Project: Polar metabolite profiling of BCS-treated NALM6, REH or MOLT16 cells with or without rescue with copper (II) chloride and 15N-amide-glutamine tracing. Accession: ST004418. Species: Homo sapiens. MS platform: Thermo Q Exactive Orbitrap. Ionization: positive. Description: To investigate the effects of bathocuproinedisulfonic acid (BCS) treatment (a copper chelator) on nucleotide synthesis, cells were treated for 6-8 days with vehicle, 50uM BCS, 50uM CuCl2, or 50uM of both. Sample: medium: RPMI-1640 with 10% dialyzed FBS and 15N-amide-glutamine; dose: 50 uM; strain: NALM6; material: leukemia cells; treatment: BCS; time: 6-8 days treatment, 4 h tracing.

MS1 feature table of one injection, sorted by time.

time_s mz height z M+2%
680 222.108 8.2e4 - -
680 128.071 8.0e4 - -
680 421.334 7.8e4 - -
680 70.029 7.6e4 - -
680 381.079 6.9e4 - -
680 251.067 6.8e4 - -
682 116.034 8.2e5 - -
682 216.003 3.2e5 - -
682 376.071 2.3e5 - -
682 283.018 1.6e5 - -
682 223.105 1.5e5 - -
682 430.029 1.1e5 - -
682 135.042 9.2e4 - -
682 243.026 8.1e4 - -
682 309.060 7.7e4 - -
683 215.007 2.1e5 - -
683 377.068 2.1e5 - -
683 155.082 8.4e4 - -
685 269.037 1.8e5 - -
685 363.066 1.8e5 - -
685 181.025 9.8e4 - -
685 395.998 9.3e4 - -
685 155.107 7.6e4 - -
685 457.303 6.5e4 - -
686 391.043 3.4e5 1 -
686 360.112 2.8e5 - -
686 243.073 1.6e5 - -
688 365.068 3.8e5 - -
688 307.065 1.7e5 - -
688 471.075 1.6e5 - -
688 234.041 1.4e5 - -
688 243.049 9.5e4 - -
688 75.100 8.5e4 - -
688 550.053 7.4e4 - -
688 180.175 6.1e4 - -
688 414.950 5.9e4 - -
688 149.071 5.8e4 - -
688 281.139 5.8e4 - -
689 470.079 3.2e5 - -
689 494.057 1.9e5 - -
689 262.055 1.6e5 - -
689 330.042 6.5e4 - -
691 242.641 7.2e5 2 -
691 177.087 1.8e5 - -
691 202.035 1.8e5 - -
691 131.047 1.5e5 - -
691 163.072 7.0e4 - -
692 290.145 2.0e5 - -
692 187.000 1.5e5 - -
692 441.078 1.1e5 - -
692 484.276 1.1e5 - -
692 475.068 8.4e4 - -
692 119.090 8.0e4 - -
692 208.982 7.6e4 - -
692 375.052 7.2e4 - -
692 408.005 6.8e4 - -
694 351.102 2.1e5 - -
694 329.044 1.8e5 - -
694 470.113 1.2e5 - -
694 262.139 7.0e4 - -
694 379.097 6.7e4 - -
694 312.018 6.6e4 - -
695 181.009 6.5e5 - -
695 645.128 1.6e5 - -
695 636.226 1.4e5 - -
695 301.052 9.5e4 - -
695 156.029 9.4e4 - -
695 518.075 6.9e4 - -
695 412.961 6.2e4 - -
697 334.076 4.8e5 1 -
697 482.996 1.7e5 - -
697 334.983 1.6e5 - -
697 462.992 1.2e5 - -
697 513.120 1.2e5 - -
697 446.034 9.9e4 - -
697 512.047 8.1e4 - -
697 303.031 6.6e4 - -
697 448.119 6.4e4 - -
698 330.028 2.2e5 - -
698 196.983 7.8e4 - -
698 507.091 7.6e4 - -
700 308.089 1.5e5 - -
700 251.027 6.7e4 - -
700 329.032 6.1e4 - -
701 361.086 1.9e5 - -
701 395.083 1.7e5 - -
701 425.083 1.6e5 - -
701 176.103 1.4e5 - -
701 434.091 1.1e5 - -
701 343.084 6.9e4 - -
701 388.085 6.7e4 - -
701 424.087 6.1e4 - -
703 236.124 3.5e5 - -
703 340.078 2.1e5 - -
704 246.000 6.1e5 - -
704 346.086 1.7e5 - -
704 474.084 1.7e5 - -
704 268.065 1.3e5 - -
704 271.053 1.3e5 - -
704 275.050 1.0e5 - -
